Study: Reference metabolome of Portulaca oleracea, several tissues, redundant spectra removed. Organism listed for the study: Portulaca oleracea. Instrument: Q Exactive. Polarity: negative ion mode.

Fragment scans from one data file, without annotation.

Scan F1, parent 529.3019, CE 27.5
59.0125 ... 264 | 61.9871 ... 45 | 71.0125 ... 108 | 71.0488 ... 32 | 78.9578 ... 42 | 89.0232 ... 76 | 101.0231 ... 115 | 113.0232 ... 55 | 161.0445 ... 44 | 235.1699 ... 475 | 236.1732 ... 36 | 253.0927 ... 414 | 275.2015 ... 623 | 276.2050 ... 68 | 293.2122 ... 1000 | 294.2157 ... 96

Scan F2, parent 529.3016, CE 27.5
57.0332 ... 36 | 59.0125 ... 163 | 71.0125 ... 187 | 72.9918 ... 46 | 75.0074 ... 198 | 78.9577 ... 62 | 85.0282 ... 230 | 87.0076 ... 68 | 89.0233 ... 59 | 95.0127 ... 67 | 99.0075 ... 116 | 103.0025 ... 34 | 113.0233 ... 364 | 175.0239 ... 46 | 205.0714 ... 36 | 224.0686 ... 35 | 249.0607 ... 96 | 255.2327 ... 337 | 267.0731 ... 76 | 279.2328 ... 744 | 280.2365 ... 78 | 480.3106 ... 203 | 511.2900 ... 27 | 529.3016 ... 1000

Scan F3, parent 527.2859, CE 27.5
55.0176 ... 21 | 57.0332 ... 22 | 59.0125 ... 189 | 71.0125 ... 252 | 72.9918 ... 71 | 73.0280 ... 23 | 75.0074 ... 245 | 85.0282 ... 324 | 87.0075 ... 85 | 89.0232 ... 70 | 95.0128 ... 73 | 99.0076 ... 134 | 103.0025 ... 40 | 113.0233 ... 403 | 115.0024 ... 28 | 117.0182 ... 45 | 129.0182 ... 42 | 175.0238 ... 56 | 205.0710 ... 34 | 249.0618 ... 78 | 267.0729 ... 72 | 277.2171 ... 654 | 278.2220 ... 72 | 509.2783 ... 23 | 527.2859 ... 1000

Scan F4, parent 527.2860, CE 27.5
59.0125 ... 82 | 71.0125 ... 42 | 101.0233 ... 47 | 111.0804 ... 87 | 195.1385 ... 47 | 253.0927 ... 158 | 291.1967 ... 1000 | 292.1999 ... 111

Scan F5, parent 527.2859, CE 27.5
59.0125 ... 100 | 71.0125 ... 41 | 89.0232 ... 35 | 101.0232 ... 42 | 165.1276 ... 145 | 247.2065 ... 83 | 253.0926 ... 176 | 273.1860 ... 46 | 291.1965 ... 1000 | 292.1999 ... 99

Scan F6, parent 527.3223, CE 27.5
59.0125 ... 1000 | 71.0126 ... 186 | 73.0281 ... 47 | 85.0282 ... 93 | 101.0232 ... 129 | 113.0232 ... 93 | 161.0447 ... 168 | 291.1978 ... 53 | 467.3025 ... 112

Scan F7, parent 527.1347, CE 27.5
72.0509 ... 23 | 321.9590 ... 23 | 411.0876 ... 67 | 421.0710 ... 132 | 422.0765 ... 55 | 455.1140 ... 75 | 465.0994 ... 75 | 466.1059 ... 47 | 483.1089 ... 45 | 509.1239 ... 135 | 527.1340 ... 1000

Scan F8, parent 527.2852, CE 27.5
57.0332 ... 32 | 59.0126 ... 174 | 71.0125 ... 174 | 72.9918 ... 71 | 75.0074 ... 185 | 85.0282 ... 200 | 87.0077 ... 63 | 95.0126 ... 54 | 99.0076 ... 108 | 113.0233 ... 269 | 117.0181 ... 41 | 152.9948 ... 46 | 175.0235 ... 55 | 249.0613 ... 233 | 267.0721 ... 36 | 277.2172 ... 868 | 278.2203 ... 92 | 509.2753 ... 36 | 527.2856 ... 1000

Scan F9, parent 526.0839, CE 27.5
61.9870 ... 245 | 65.0018 ... 35 | 83.0126 ... 38 | 107.0127 ... 89 | 121.0284 ... 92 | 151.0027 ... 490 | 161.0237 ... 41 | 178.9978 ... 243 | 301.0353 ... 1000 | 302.0392 ... 83 | 365.1812 ... 80 | 463.0883 ... 851 | 464.0919 ... 113

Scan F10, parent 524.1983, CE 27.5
59.0125 ... 63 | 61.9870 ... 1000 | 71.0125 ... 32 | 327.2174 ... 32

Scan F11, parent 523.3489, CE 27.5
55.0176 ... 29 | 57.0333 ... 33 | 58.0046 ... 18 | 59.0125 ... 314 | 71.0125 ... 365 | 72.9917 ... 30 | 73.0282 ... 97 | 79.9561 ... 25 | 83.0126 ... 57 | 85.0282 ... 174 | 87.0075 ... 29 | 89.0232 ... 143 | 95.0126 ... 31 | 96.9589 ... 155 | 99.0075 ... 36 | 101.0232 ... 266 | 113.0234 ... 127 | 119.0340 ... 58 | 159.0289 ... 24 | 161.0447 ... 59 | 171.1382 ... 20 | 241.0019 ... 41 | 283.0135 ... 23 | 359.2804 ... 24 | 361.2955 ... 250 | 362.2991 ... 26 | 437.0753 ... 27 | 523.3484 ... 1000

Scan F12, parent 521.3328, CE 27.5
55.0176 ... 33 | 57.0331 ... 40 | 58.0046 ... 18 | 59.0125 ... 393 | 61.9871 ... 24 | 71.0125 ... 487 | 72.9916 ... 34 | 73.0282 ... 94 | 83.0125 ... 56 | 85.0282 ... 203 | 87.0076 ... 25 | 89.0232 ... 190 | 95.0126 ... 40 | 99.0076 ... 45 | 101.0232 ... 286 | 111.0076 ... 28 | 113.0232 ... 191 | 119.0339 ... 80 | 121.1013 ... 27 | 143.0338 ... 16 | 159.0292 ... 26 | 161.0445 ... 68 | 179.0552 ... 20 | 201.1490 ... 91 | 359.2802 ... 188 | 360.2838 ... 18 | 363.2024 ... 26 | 521.3329 ... 1000

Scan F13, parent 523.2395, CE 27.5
58.0046 ... 54 | 59.0125 ... 998 | 61.9870 ... 97 | 71.0125 ... 724 | 72.9917 ... 38 | 73.0283 ... 124 | 83.0125 ... 36 | 85.0282 ... 107 | 87.0075 ... 104 | 89.0232 ... 899 | 101.0232 ... 484 | 108.0206 ... 32 | 113.0232 ... 176 | 119.0338 ... 97 | 131.0339 ... 450 | 148.0393 ... 49 | 149.0446 ... 1000 | 160.0158 ... 47 | 161.0237 ... 34 | 175.0396 ... 63 | 179.0560 ... 34 | 191.0390 ... 39 | 191.0555 ... 253 | 298.1088 ... 92 | 331.1775 ... 41 | 463.2176 ... 469 | 464.2207 ... 66 | 479.1791 ... 42

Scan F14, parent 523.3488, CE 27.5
55.0176 ... 22 | 57.0332 ... 35 | 58.0047 ... 17 | 59.0125 ... 255 | 71.0125 ... 353 | 72.9918 ... 22 | 73.0282 ... 75 | 83.0126 ... 42 | 85.0282 ... 149 | 87.0075 ... 21 | 89.0232 ... 116 | 95.0126 ... 31 | 99.0076 ... 33 | 101.0232 ... 210 | 111.0076 ... 27 | 113.0233 ... 133 | 119.0339 ... 48 | 159.0290 ... 22 | 161.0446 ... 53 | 171.1382 ... 14 | 201.1491 ... 16 | 359.2794 ... 15 | 361.2958 ... 219 | 362.2991 ... 22 | 523.3485 ... 1000

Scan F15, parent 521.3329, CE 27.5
55.0177 ... 25 | 57.0332 ... 34 | 59.0125 ... 379 | 71.0125 ... 410 | 72.9918 ... 28 | 73.0281 ... 124 | 83.0125 ... 64 | 85.0282 ... 169 | 87.0074 ... 30 | 89.0231 ... 148 | 95.0126 ... 39 | 96.9588 ... 310 | 99.0075 ... 37 | 101.0232 ... 293 | 111.0078 ... 29 | 113.0232 ... 152 | 119.0340 ... 72 | 121.1011 ... 26 | 143.0341 ... 28 | 159.0291 ... 25 | 161.0446 ... 52 | 201.1491 ... 87 | 241.0021 ... 79 | 359.2800 ... 216 | 363.2032 ... 33 | 435.0959 ... 115 | 477.1070 ... 51 | 521.3328 ... 1000

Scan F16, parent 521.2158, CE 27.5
60.9917 ... 77 | 78.9577 ... 458 | 88.9868 ... 450 | 96.9683 ... 43 | 152.9949 ... 1000 | 171.0053 ... 47 | 431.2203 ... 287 | 432.2233 ... 44

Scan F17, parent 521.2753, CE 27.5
133.0285 ... 256 | 134.0364 ... 108 | 135.0441 ... 479 | 137.0233 ... 61 | 161.0235 ... 927 | 162.0267 ... 46 | 179.0342 ... 204 | 285.2072 ... 69 | 293.2120 ... 52 | 429.2279 ... 350 | 430.2317 ... 51 | 447.2389 ... 164 | 521.2753 ... 1000

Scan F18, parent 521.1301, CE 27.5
59.0125 ... 62 | 69.0333 ... 26 | 71.0125 ... 50 | 85.0282 ... 31 | 89.0229 ... 24 | 101.0231 ... 25 | 108.0205 ... 526 | 109.0285 ... 201 | 121.0281 ... 27 | 149.0235 ... 158 | 152.0106 ... 733 | 153.0184 ... 337 | 164.0470 ... 121 | 175.0029 ... 85 | 176.0109 ... 60 | 179.0702 ... 24 | 190.0264 ... 194 | 191.0341 ... 109 | 205.0499 ... 136 | 207.1020 ... 27 | 223.0607 ... 94 | 225.1128 ... 64 | 297.0611 ... 48 | 315.0727 ... 30 | 353.0872 ... 107 | 461.2027 ... 42 | 521.1298 ... 1000

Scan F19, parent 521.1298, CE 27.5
59.0125 ... 41 | 71.0126 ... 34 | 85.0282 ... 32 | 107.0127 ... 32 | 108.0205 ... 656 | 109.0285 ... 254 | 121.0284 ... 40 | 123.0076 ... 29 | 125.0232 ... 28 | 139.0024 ... 30 | 149.0234 ... 192 | 151.0028 ... 100 | 152.0105 ... 901 | 153.0184 ... 388 | 164.0469 ... 141 | 175.0027 ... 109 | 176.0107 ... 65 | 190.0264 ... 232 | 191.0342 ... 132 | 205.0500 ... 201 | 223.0606 ... 108 | 297.0624 ... 45 | 315.0704 ... 31 | 316.0213 ... 36 | 317.0300 ... 206 | 353.0878 ... 93 | 521.1303 ... 1000

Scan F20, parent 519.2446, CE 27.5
59.0125 ... 432 | 71.0126 ... 128 | 73.0282 ... 47 | 85.0280 ... 45 | 89.0232 ... 96 | 96.9589 ... 106 | 101.0232 ... 108 | 113.0233 ... 59 | 153.0187 ... 33 | 179.1432 ... 40 | 195.1383 ... 110 | 205.1228 ... 105 | 223.1334 ... 1000 | 224.1369 ... 60 | 253.0925 ... 173 | 299.0190 ... 38 | 314.0438 ... 39 | 315.0501 ... 40 | 315.0868 ... 32 | 459.2230 ... 98 | 490.1863 ... 43 | 502.1881 ... 90

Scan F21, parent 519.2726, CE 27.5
78.9577 ... 548 | 96.9684 ... 69 | 152.9949 ... 1000 | 171.0057 ... 41 | 519.2722 ... 121

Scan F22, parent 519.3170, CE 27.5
59.0125 ... 770 | 71.0125 ... 703 | 72.9918 ... 54 | 73.0282 ... 136 | 83.0125 ... 82 | 85.0282 ... 262 | 87.0076 ... 47 | 89.0232 ... 410 | 95.0127 ... 60 | 99.0075 ... 47 | 101.0232 ... 491 | 113.0233 ... 282 | 119.0339 ... 179 | 161.0447 ... 114 | 179.0552 ... 70 | 217.1600 ... 47 | 235.1697 ... 61 | 271.0246 ... 69 | 279.1600 ... 163 | 297.1704 ... 47 | 299.0195 ... 106 | 314.0430 ... 104 | 315.0498 ... 60 | 339.1810 ... 61 | 339.2527 ... 78 | 357.2644 ... 435 | 501.3055 ... 72 | 519.3166 ... 1000

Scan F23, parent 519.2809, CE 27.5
59.0125 ... 1000 | 61.9871 ... 84 | 69.0333 ... 39 | 71.0125 ... 176 | 73.0283 ... 81 | 78.9579 ... 31 | 85.0283 ... 86 | 89.0234 ... 45 | 96.9587 ... 114 | 101.0232 ... 105 | 113.0236 ... 106 | 122.0601 ... 93 | 135.0443 ... 38 | 152.0705 ... 116 | 264.0891 ... 65 | 279.1142 ... 63 | 312.1248 ... 33 | 415.2696 ... 81 | 433.2781 ... 52 | 437.1473 ... 110 | 444.1942 ... 40 | 459.2942 ... 45 | 488.1837 ... 202 | 491.2286 ... 74

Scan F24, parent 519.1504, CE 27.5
59.0125 ... 168 | 71.0125 ... 51 | 96.9588 ... 33 | 108.0204 ... 37 | 109.0285 ... 32 | 116.9275 ... 140 | 121.0284 ... 102 | 124.0155 ... 754 | 134.0365 ... 31 | 136.0154 ... 53 | 139.0391 ... 1000 | 140.0426 ... 37 | 148.0520 ... 36 | 149.0599 ... 42 | 165.0182 ... 47 | 175.0392 ... 246 | 178.0265 ... 75 | 193.0499 ... 298 | 210.0164 ... 49 | 315.0875 ... 298 | 519.1514 ... 407

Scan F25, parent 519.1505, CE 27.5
109.0284 ... 79 | 124.0155 ... 450 | 136.0155 ... 35 | 139.0391 ... 1000 | 140.0424 ... 42 | 149.0598 ... 63 | 162.0221 ... 41 | 175.0392 ... 205 | 178.0264 ... 76 | 193.0499 ... 251 | 210.0168 ... 34 | 315.0873 ... 408 | 316.0902 ... 39 | 519.1508 ... 77

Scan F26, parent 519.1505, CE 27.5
59.0125 ... 275 | 71.0125 ... 115 | 73.0282 ... 39 | 85.0282 ... 62 | 89.0232 ... 50 | 96.9588 ... 52 | 99.9246 ... 47 | 101.0232 ... 83 | 113.0236 ... 44 | 115.9196 ... 85 | 116.9274 ... 367 | 121.0285 ... 94 | 124.0155 ... 732 | 136.0157 ... 40 | 139.0391 ... 1000 | 140.0428 ... 34 | 149.0601 ... 46 | 165.0182 ... 48 | 175.0391 ... 240 | 178.0259 ... 67 | 193.0499 ... 291 | 210.0170 ... 43 | 225.0432 ... 47 | 315.0873 ... 327 | 316.0914 ... 37 | 357.2657 ... 31 | 519.1523 ... 445

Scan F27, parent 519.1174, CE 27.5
59.0125 ... 515 | 71.0125 ... 143 | 73.0282 ... 50 | 85.0284 ... 47 | 89.0231 ... 42 | 96.9589 ... 37 | 99.9246 ... 124 | 101.0232 ... 72 | 113.0232 ... 51 | 115.9196 ... 233 | 116.9274 ... 1000 | 117.9277 ... 51 | 415.1066 ... 36 | 433.1161 ... 37 | 459.2964 ... 126 | 475.1276 ... 48 | 477.3064 ... 69 | 519.1170 ... 115

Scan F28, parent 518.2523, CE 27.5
78.9577 ... 670 | 96.9683 ... 57 | 152.9949 ... 1000 | 431.2201 ... 356 | 432.2226 ... 43 | 518.2550 ... 33

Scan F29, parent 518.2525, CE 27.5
78.9578 ... 433 | 96.9684 ... 60 | 152.9949 ... 1000 | 171.0057 ... 40 | 431.2203 ... 215 | 518.2523 ... 36

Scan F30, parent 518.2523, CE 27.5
78.9578 ... 463 | 96.9684 ... 58 | 152.9949 ... 1000 | 171.0054 ... 34 | 431.2202 ... 203 | 518.2509 ... 31

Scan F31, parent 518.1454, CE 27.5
59.0125 ... 97 | 117.0335 ... 211 | 145.0285 ... 1000 | 146.0319 ... 50 | 148.0758 ... 42 | 328.1187 ... 175 | 474.1577 ... 34

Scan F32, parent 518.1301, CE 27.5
109.0282 ... 32 | 133.0285 ... 253 | 148.0395 ... 77 | 150.0551 ... 226 | 161.0235 ... 1000 | 162.0271 ... 62 | 194.0451 ... 284 | 202.0502 ... 228 | 246.0405 ... 329 | 356.0773 ... 559 | 357.0809 ... 69

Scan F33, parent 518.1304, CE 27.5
59.0124 ... 46 | 96.9587 ... 73 | 98.9546 ... 124 | 109.0284 ... 53 | 117.0335 ... 67 | 133.0285 ... 184 | 134.0363 ... 68 | 145.0285 ... 247 | 148.0394 ... 279 | 149.0233 ... 43 | 150.0306 ... 56 | 150.0551 ... 510 | 161.0235 ... 1000 | 162.0268 ... 48 | 164.0341 ... 64 | 166.0500 ... 67 | 176.0345 ... 64 | 193.0495 ... 43 | 194.0450 ... 558 | 202.0502 ... 243 | 210.0404 ... 56 | 246.0405 ... 376 | 268.0979 ... 86 | 284.0918 ... 114 | 312.0876 ... 200 | 356.0762 ... 837 | 357.0801 ... 86 | 518.1240 ... 308

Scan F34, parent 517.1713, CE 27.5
59.0125 ... 40 | 133.0648 ... 308 | 138.0312 ... 469 | 149.0235 ... 37 | 153.0547 ... 1000 | 154.0581 ... 45 | 177.0186 ... 35 | 192.0420 ... 56 | 207.0655 ... 164 | 224.0321 ... 67 | 313.1081 ... 510 | 314.1115 ... 50

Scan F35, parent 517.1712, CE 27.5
59.0125 ... 61 | 109.0284 ... 32 | 133.0648 ... 331 | 138.0312 ... 509 | 149.0235 ... 41 | 153.0547 ... 1000 | 154.0580 ... 39 | 177.0184 ... 40 | 192.0420 ... 67 | 207.0656 ... 168 | 224.0322 ... 64 | 313.1081 ... 459 | 314.1116 ... 53

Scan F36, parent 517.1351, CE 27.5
59.0125 ... 106 | 71.0125 ... 32 | 128.0343 ... 34 | 133.0285 ... 321 | 134.0364 ... 187 | 135.0441 ... 683 | 143.0451 ... 42 | 160.0160 ... 61 | 161.0235 ... 1000 | 162.0269 ... 50 | 175.0392 ... 62 | 179.0341 ... 790 | 180.0376 ... 38 | 193.0499 ... 155 | 217.0499 ... 39 | 306.0763 ... 69 | 323.0769 ... 118 | 517.1350 ... 125

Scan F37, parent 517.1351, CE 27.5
59.0125 ... 356 | 71.0125 ... 63 | 101.0232 ... 45 | 113.0233 ... 34 | 117.0336 ... 43 | 133.0285 ... 302 | 134.0363 ... 720 | 135.0443 ... 323 | 149.0599 ... 54 | 161.0235 ... 1000 | 162.0270 ... 45 | 175.0392 ... 50 | 178.0261 ... 73 | 179.0342 ... 366 | 193.0499 ... 605 | 194.0535 ... 32 | 203.0348 ... 40 | 323.0771 ... 535 | 324.0797 ... 34 | 517.1356 ... 46

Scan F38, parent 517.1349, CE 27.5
59.0125 ... 80 | 147.0443 ... 164 | 165.0184 ... 120 | 283.0252 ... 90 | 295.0607 ... 32 | 297.0396 ... 45 | 298.0481 ... 105 | 313.0717 ... 1000 | 314.0748 ... 85 | 517.1334 ... 47

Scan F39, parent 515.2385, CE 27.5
78.9577 ... 539 | 96.9683 ... 63 | 152.9949 ... 1000 | 171.0059 ... 42 | 279.2330 ... 32 | 433.2357 ... 222 | 434.2395 ... 35

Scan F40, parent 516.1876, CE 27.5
135.0441 ... 114 | 148.0520 ... 374 | 176.0344 ... 39 | 178.0501 ... 244 | 190.0502 ... 93 | 297.1006 ... 98 | 312.1239 ... 1000 | 313.1273 ... 92

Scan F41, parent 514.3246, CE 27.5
61.9870 ... 1000

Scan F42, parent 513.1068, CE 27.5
96.9589 ... 1000 | 433.1502 ... 58 | 513.1069 ... 144

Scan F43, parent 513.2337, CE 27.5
59.0125 ... 137 | 61.9870 ... 31 | 69.0332 ... 1000 | 71.0125 ... 42 | 95.0126 ... 33 | 96.9587 ... 46 | 97.0282 ... 233 | 99.0076 ... 259 | 108.0207 ... 39 | 141.0183 ... 76 | 152.0105 ... 92 | 185.0083 ... 916 | 186.0113 ... 37 | 327.0723 ... 36 | 513.2306 ... 94

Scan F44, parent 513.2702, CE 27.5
59.0125 ... 1000 | 71.0124 ... 49 | 73.0281 ... 34 | 101.0233 ... 42 | 513.2708 ... 53

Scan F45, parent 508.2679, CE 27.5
59.0123 ... 37 | 78.9578 ... 122 | 167.1431 ... 36 | 195.1385 ... 109 | 214.0482 ... 56 | 293.2123 ... 104 | 311.2227 ... 1000 | 312.2259 ... 94 | 508.2681 ... 298

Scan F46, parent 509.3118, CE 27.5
59.0125 ... 1000 | 71.0125 ... 47 | 113.0236 ... 37

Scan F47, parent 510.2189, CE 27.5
61.9870 ... 1000

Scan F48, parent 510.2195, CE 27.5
59.0126 ... 41 | 61.9870 ... 1000

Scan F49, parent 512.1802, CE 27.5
59.0125 ... 78 | 72.0442 ... 55 | 79.9561 ... 109 | 80.9638 ... 37 | 96.9589 ... 1000 | 164.9855 ... 50 | 241.0026 ... 39 | 371.1379 ... 931 | 372.1417 ... 81 | 439.1281 ... 166 | 452.1608 ... 48 | 512.1812 ... 224

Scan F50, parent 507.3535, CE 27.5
55.0176 ... 29 | 57.0332 ... 42 | 59.0125 ... 229 | 71.0125 ... 508 | 72.9919 ... 24 | 73.0282 ... 144 | 83.0126 ... 62 | 85.0282 ... 234 | 87.0073 ... 19 | 89.0231 ... 93 | 95.0126 ... 47 | 99.0076 ... 60 | 101.0232 ... 311 | 111.0078 ... 31 | 113.0233 ... 197 | 119.0340 ... 35 | 143.0340 ... 16 | 159.0290 ... 43 | 161.0447 ... 173 | 345.3012 ... 88 | 507.3537 ... 1000

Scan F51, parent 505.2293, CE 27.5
59.0119 ... 310 | 71.0125 ... 166 | 73.0282 ... 53 | 85.0282 ... 80 | 89.0232 ... 64 | 101.0232 ... 157 | 113.0233 ... 76 | 161.0445 ... 47 | 209.1176 ... 1000 | 210.1209 ... 65 | 253.0921 ... 113 | 343.2856 ... 34
